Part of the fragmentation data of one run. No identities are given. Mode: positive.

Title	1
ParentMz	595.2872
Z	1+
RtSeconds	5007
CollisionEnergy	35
# MZ	relative abundance
261.0818	3.0
335.3223	52.4
353.3439	2.9
432.9177	5.6
472.3640	8.3
533.1387	3.1
559.3731	16.0
571.2847	2.8
576.5212	15.9
577.1799	100.0

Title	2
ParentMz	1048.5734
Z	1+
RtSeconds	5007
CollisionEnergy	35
# MZ	relative abundance
523.4393	40.9
688.6260	56.4
708.7131	59.8
736.3518	64.2
804.3530	51.8
861.6287	51.9
917.8687	41.3
1013.6495	51.4
1021.0371	95.3
1030.9349	100.0

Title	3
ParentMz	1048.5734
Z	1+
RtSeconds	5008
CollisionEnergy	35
# MZ	relative abundance
723.5756	55.4
733.0291	68.5
736.4232	60.7
777.1381	32.1
899.8940	56.0
913.3755	23.3
950.5371	36.8
958.9148	100.0
962.7268	38.8
1031.4318	31.2

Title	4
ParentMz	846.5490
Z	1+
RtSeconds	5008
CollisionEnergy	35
# MZ	relative abundance
437.5167	14.0
646.6191	26.8
671.3237	17.6
751.5593	19.3
760.5769	17.4
800.5742	43.2
801.7341	28.6
810.5340	23.0
828.5598	90.8
829.4545	100.0

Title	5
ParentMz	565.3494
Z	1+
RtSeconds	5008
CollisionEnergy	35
# MZ	relative abundance
254.2900	3.3
356.2697	4.8
384.2330	100.0
547.2222	4.6

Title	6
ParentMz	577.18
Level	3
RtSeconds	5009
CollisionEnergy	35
# MZ	relative abundance
243.2739	20.6
261.1153	11.4
278.9119	9.7
297.1508	8.3
299.1102	11.3
317.2398	50.4
335.2691	100.0
415.3790	17.0
423.4467	15.2
559.4100	60.1

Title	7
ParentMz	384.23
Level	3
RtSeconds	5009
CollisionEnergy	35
# MZ	relative abundance
129.8851	6.1
237.2560	3.8
254.2922	34.0
272.2861	6.1
338.2802	3.8
339.0643	17.6
356.2363	100.0
366.3325	28.8

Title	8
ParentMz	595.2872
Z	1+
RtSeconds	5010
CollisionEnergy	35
# MZ	relative abundance
243.2023	3.2
335.3088	50.7
423.3567	2.7
503.3298	2.5
535.3979	3.3
541.6298	3.7
559.2403	29.1
577.2198	100.0
578.3464	3.5
583.5189	5.7

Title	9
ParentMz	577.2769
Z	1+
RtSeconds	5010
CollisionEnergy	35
# MZ	relative abundance
243.2639	11.3
261.3275	11.5
299.3182	3.4
317.2646	20.7
335.2838	100.0
415.3176	13.4
423.2677	3.9
559.2724	86.3

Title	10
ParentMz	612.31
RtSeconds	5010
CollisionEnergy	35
# MZ	relative abundance
330.9330	10.9
383.6526	21.7
498.6065	34.0
522.8328	46.7
575.2311	10.5
593.3860	100.0
594.9337	48.0

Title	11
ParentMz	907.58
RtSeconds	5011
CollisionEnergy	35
# MZ	relative abundance
313.3843	87.2
364.0935	3.9
454.1884	100.0
534.2448	4.5
743.8611	5.8
792.4849	6.3
846.7260	4.2
864.3389	4.0
888.9230	4.2
889.8126	7.5

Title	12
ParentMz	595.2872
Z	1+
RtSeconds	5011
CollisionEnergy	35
# MZ	relative abundance
219.0957	17.7
331.3206	20.3
336.2850	54.2
458.8829	28.2
481.3952	22.2
490.5620	41.2
561.3138	22.9
578.3993	38.9
579.3042	100.0
582.8582	54.2

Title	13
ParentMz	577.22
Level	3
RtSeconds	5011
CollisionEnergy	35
# MZ	relative abundance
242.9659	10.9
317.5837	20.4
325.1187	12.1
335.1840	100.0
415.2466	20.7
423.2117	7.7
559.3173	59.2

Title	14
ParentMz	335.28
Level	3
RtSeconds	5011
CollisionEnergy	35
# MZ	relative abundance
172.9243	19.5
175.0132	9.8
185.0347	10.4
243.2218	72.7
261.2341	68.4
277.1725	22.0
279.3160	9.0
291.1306	27.8
299.3274	13.8
317.2909	100.0

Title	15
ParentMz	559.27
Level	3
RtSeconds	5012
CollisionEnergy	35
# MZ	relative abundance
243.1193	9.4
261.3229	6.6
299.2006	5.6
317.3561	22.7
335.3226	100.0
415.2548	2.4

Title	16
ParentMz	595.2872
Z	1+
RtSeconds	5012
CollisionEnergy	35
# MZ	relative abundance
335.3710	31.7
423.3777	2.5
503.0331	4.1
559.3262	13.6
576.5891	7.1
577.2737	100.0

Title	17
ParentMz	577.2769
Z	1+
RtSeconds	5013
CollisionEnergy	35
# MZ	relative abundance
243.2175	11.8
261.2117	7.8
299.1783	2.5
317.2368	21.1
335.3055	100.0
415.2422	13.3
423.3207	5.9
559.2717	93.6

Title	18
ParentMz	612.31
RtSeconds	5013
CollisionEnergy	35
# MZ	relative abundance
421.3577	37.0
461.2877	26.7
533.4360	29.4
568.4143	28.9
572.8007	25.1
577.4622	33.4
593.5179	58.7
594.5002	76.0
595.1554	100.0
600.1129	38.3

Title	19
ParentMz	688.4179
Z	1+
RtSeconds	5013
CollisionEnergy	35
# MZ	relative abundance
337.1913	39.4
351.2310	26.4
505.1058	28.4
508.3846	44.3
596.8773	29.5
602.1454	33.8
628.4024	64.2
666.9634	62.4
669.8635	100.0
671.2650	31.7

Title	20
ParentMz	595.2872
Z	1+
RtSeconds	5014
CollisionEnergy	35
# MZ	relative abundance
336.1516	21.1
418.5122	26.0
510.8044	33.5
515.4193	20.7
526.2180	22.9
561.1400	35.2
578.3602	100.0
579.2823	86.4
587.5731	43.1
588.5715	35.8

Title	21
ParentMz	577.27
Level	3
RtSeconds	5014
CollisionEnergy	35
# MZ	relative abundance
261.2729	11.1
317.1766	29.1
335.3163	100.0
345.1120	6.3
405.3318	14.1
415.3129	8.0
458.5450	5.8
495.0289	5.6
548.3718	8.6
559.3239	55.5

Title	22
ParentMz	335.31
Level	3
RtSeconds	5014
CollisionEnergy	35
# MZ	relative abundance
172.9958	18.5
175.1432	7.5
187.2238	6.6
215.2068	6.7
243.3064	51.5
261.2726	44.9
279.2863	13.3
291.2158	8.1
299.2231	10.0
317.3232	100.0

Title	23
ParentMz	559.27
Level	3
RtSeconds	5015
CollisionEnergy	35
# MZ	relative abundance
243.2236	3.1
257.2472	2.7
261.4019	2.3
299.2255	6.3
317.3918	21.5
335.3915	100.0
415.1761	3.3
485.4758	3.7
541.1583	8.4

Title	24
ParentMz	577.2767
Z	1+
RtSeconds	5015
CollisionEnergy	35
# MZ	relative abundance
243.2154	8.5
261.1828	12.9
299.3263	5.1
317.2847	16.4
335.3297	100.0
415.3149	16.3
423.3828	2.7
559.3322	97.4

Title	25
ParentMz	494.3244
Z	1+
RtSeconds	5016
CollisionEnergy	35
# MZ	relative abundance
184.0553	16.2
476.4001	100.0

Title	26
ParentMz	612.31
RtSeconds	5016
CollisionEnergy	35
# MZ	relative abundance
252.8546	19.4
270.0833	28.1
464.0688	30.7
561.4240	17.3
568.6086	33.3
575.3740	21.7
577.2886	24.9
595.1033	100.0
599.8474	43.0
603.2185	51.7

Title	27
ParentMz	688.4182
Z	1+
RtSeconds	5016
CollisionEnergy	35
# MZ	relative abundance
330.8723	34.6
444.1526	63.8
497.0302	31.9
557.3643	88.5
563.9666	44.9
604.8546	32.8
634.4006	29.8
669.5402	52.9
670.4205	100.0
678.9919	34.4

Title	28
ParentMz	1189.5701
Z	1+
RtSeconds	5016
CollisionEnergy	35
# MZ	relative abundance
610.0745	33.3
777.7531	25.4
864.5927	14.6
895.7836	15.3
1021.6951	42.2
1047.8016	100.0
1049.5885	14.7
1142.6035	15.6
1152.5085	47.9
1171.3464	62.6

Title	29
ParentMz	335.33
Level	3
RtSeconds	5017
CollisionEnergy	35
# MZ	relative abundance
147.1658	6.3
148.8597	7.5
173.1282	15.6
217.1934	7.1
243.2417	54.5
261.1409	39.9
275.2493	12.6
277.1434	13.0
299.3311	18.2
317.3990	100.0

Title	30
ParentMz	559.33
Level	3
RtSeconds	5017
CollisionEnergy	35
# MZ	relative abundance
243.1806	8.8
261.3445	4.3
281.2592	4.0
299.0671	6.9
317.3266	19.3
335.3534	100.0
415.2048	3.2
541.4286	4.6

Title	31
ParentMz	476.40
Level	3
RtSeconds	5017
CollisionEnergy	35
# MZ	relative abundance
237.4039	2.4
417.3490	100.0

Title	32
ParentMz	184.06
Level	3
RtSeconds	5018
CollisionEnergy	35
# MZ	relative abundance
86.0508	100.0

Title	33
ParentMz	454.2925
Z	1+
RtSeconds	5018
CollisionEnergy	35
# MZ	relative abundance
313.2737	100.0
436.2010	7.3

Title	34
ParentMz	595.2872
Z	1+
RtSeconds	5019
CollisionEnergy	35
# MZ	relative abundance
334.7339	8.7
423.0285	7.7
424.4622	6.5
434.4648	7.3
437.4023	9.2
515.4617	7.9
542.3510	6.3
557.1957	5.5
577.1998	48.8
578.2648	100.0

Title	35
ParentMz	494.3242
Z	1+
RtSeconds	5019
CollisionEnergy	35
# MZ	relative abundance
184.1478	13.3
476.3515	100.0

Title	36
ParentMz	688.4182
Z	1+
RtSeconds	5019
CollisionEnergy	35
# MZ	relative abundance
331.3607	73.6
444.3076	88.5
497.4341	51.0
516.4006	88.1
534.6003	40.6
539.5303	62.5
557.4915	100.0
617.8141	39.0
660.1799	68.6
670.4183	80.9

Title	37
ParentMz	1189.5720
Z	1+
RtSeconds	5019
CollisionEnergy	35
# MZ	relative abundance
567.3472	36.6
810.4076	59.8
862.2682	42.2
1001.6200	100.0
1011.0812	67.4
1071.8568	52.1
1082.4716	54.1
1118.3866	51.8
1156.6742	46.7
1171.6874	60.6

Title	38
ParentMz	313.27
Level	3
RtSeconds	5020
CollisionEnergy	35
# MZ	relative abundance
95.0274	15.8
97.0105	6.2
108.9867	21.1
123.0736	15.4
136.9727	8.6
151.0554	11.7
164.9944	4.8
187.2069	5.6
239.1093	49.3
257.2177	100.0

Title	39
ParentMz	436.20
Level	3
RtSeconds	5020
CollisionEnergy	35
# MZ	relative abundance
282.1303	6.9
287.1976	3.3
302.5787	3.3
320.4318	12.1
321.6875	9.3
393.1150	100.0
393.7582	5.3
417.4937	4.5
418.3571	18.0

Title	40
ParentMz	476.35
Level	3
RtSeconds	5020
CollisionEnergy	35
# MZ	relative abundance
162.8182	3.1
181.1107	2.3
236.9901	3.4
275.1919	2.7
293.3051	7.2
375.2345	4.0
417.2708	100.0
417.9330	2.6
459.0839	4.0

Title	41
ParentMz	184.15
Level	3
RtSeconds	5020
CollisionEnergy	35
# MZ	relative abundance
85.9154	100.0
124.8710	19.8
165.9299	7.6

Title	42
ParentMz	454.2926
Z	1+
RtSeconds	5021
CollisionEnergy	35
# MZ	relative abundance
313.2886	100.0
436.1479	6.5

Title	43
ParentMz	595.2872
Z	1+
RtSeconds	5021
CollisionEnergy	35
# MZ	relative abundance
317.2794	13.7
335.2606	62.6
336.3808	26.7
350.7865	12.4
465.0237	16.0
551.5229	12.5
559.4823	22.1
577.4250	100.0
578.3272	68.7
588.0154	15.3

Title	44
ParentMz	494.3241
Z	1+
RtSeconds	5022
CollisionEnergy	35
# MZ	relative abundance
183.9569	17.7
476.3801	100.0

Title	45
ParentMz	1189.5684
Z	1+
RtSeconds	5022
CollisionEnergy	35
# MZ	relative abundance
350.1069	13.0
911.4808	25.8
961.0485	88.6
1056.7629	16.2
1108.9077	35.4
1128.9685	74.3
1144.9027	62.8
1159.3448	37.0
1170.7097	100.0

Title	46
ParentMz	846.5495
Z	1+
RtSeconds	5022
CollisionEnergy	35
# MZ	relative abundance
547.4380	29.9
585.2546	26.4
655.5839	17.4
701.8953	18.5
734.8356	23.4
786.7498	37.1
800.6103	50.0
811.6405	17.3
813.1622	22.0
829.3384	100.0

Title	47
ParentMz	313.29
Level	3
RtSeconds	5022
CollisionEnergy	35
# MZ	relative abundance
94.9939	12.8
108.9164	13.1
110.9456	4.7
123.0487	8.1
137.0722	10.9
165.0967	6.5
187.1586	4.0
221.2662	4.1
239.1746	43.2
257.2884	100.0

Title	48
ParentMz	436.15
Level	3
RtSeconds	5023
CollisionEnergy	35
# MZ	relative abundance
282.4741	6.2
393.1512	100.0
418.2983	2.5

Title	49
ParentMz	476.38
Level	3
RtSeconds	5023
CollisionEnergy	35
# MZ	relative abundance
162.9410	2.5
180.9928	2.2
237.0595	3.8
281.3127	4.9
417.3491	100.0

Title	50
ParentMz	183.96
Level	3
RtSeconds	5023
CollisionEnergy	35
# MZ	relative abundance
59.9536	6.8
83.7870	2.5
86.0109	100.0
118.4456	7.0
125.0355	28.3

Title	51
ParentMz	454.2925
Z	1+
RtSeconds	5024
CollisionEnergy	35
# MZ	relative abundance
313.2928	100.0
436.2202	5.1

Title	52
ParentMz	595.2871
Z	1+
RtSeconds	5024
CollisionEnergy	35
# MZ	relative abundance
270.2505	19.0
335.2427	86.6
336.1558	22.6
453.5084	12.2
504.2214	14.9
559.6059	17.4
560.5593	28.6
577.3499	100.0
578.3621	76.4
586.7176	16.3

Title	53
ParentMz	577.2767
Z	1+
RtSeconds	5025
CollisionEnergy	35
# MZ	relative abundance
243.2271	12.1
261.2451	15.4
317.1904	21.9
335.2674	100.0
336.3011	31.7
415.3226	19.8
416.3273	8.3
423.2859	7.0
559.2984	76.9
560.3167	34.1

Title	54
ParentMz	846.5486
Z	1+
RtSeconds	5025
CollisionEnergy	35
# MZ	relative abundance
728.2095	31.5
733.3662	24.9
779.2665	27.0
800.5674	50.8
801.5418	42.5
810.4688	21.0
811.6453	59.5
812.5583	31.1
828.4541	100.0
829.5103	67.5

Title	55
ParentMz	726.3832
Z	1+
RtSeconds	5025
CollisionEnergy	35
# MZ	relative abundance
335.3740	25.5
559.2355	15.0
577.1176	100.0
585.4481	9.5
594.3931	6.0
595.2855	6.7
605.2781	5.0
707.5125	15.7
708.4368	12.2
717.2987	6.9

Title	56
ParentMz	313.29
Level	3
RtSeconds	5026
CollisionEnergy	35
# MZ	relative abundance
95.0102	11.7
96.9431	4.1
109.0672	15.5
123.0296	12.8
125.0529	4.4
136.9634	9.1
151.0362	6.0
221.1461	9.1
239.1477	41.7
257.2489	100.0

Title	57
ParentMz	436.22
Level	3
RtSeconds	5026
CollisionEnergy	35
# MZ	relative abundance
282.2250	9.3
296.2467	3.9
390.7309	17.4
393.1494	100.0

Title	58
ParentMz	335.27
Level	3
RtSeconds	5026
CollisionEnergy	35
# MZ	relative abundance
173.1575	5.5
187.1832	8.1
243.2001	33.8
261.1925	36.1
277.3816	6.4
279.3201	10.7
281.2249	4.5
291.2970	6.5
299.2874	15.2
317.3303	100.0

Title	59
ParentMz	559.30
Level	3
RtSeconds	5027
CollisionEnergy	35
# MZ	relative abundance
243.3007	7.2
261.2415	4.8
275.2692	2.8
281.1622	2.6
299.2822	5.2
317.3256	22.8
335.3785	100.0

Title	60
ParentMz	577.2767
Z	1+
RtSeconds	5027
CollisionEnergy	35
# MZ	relative abundance
243.2218	6.1
261.2148	8.1
317.2277	17.2
318.3889	9.8
335.2365	100.0
336.2559	27.6
415.2573	16.9
416.2944	5.5
559.2364	61.9
560.2781	50.2

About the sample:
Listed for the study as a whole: food metagenome, blank sample
Mass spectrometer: LTQ-FT (Thermo Fisher Scientific)
Run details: food: Natto; organism: food metagenome
Data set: Untargeted metabolome analysis of foods using LC-MS (1)
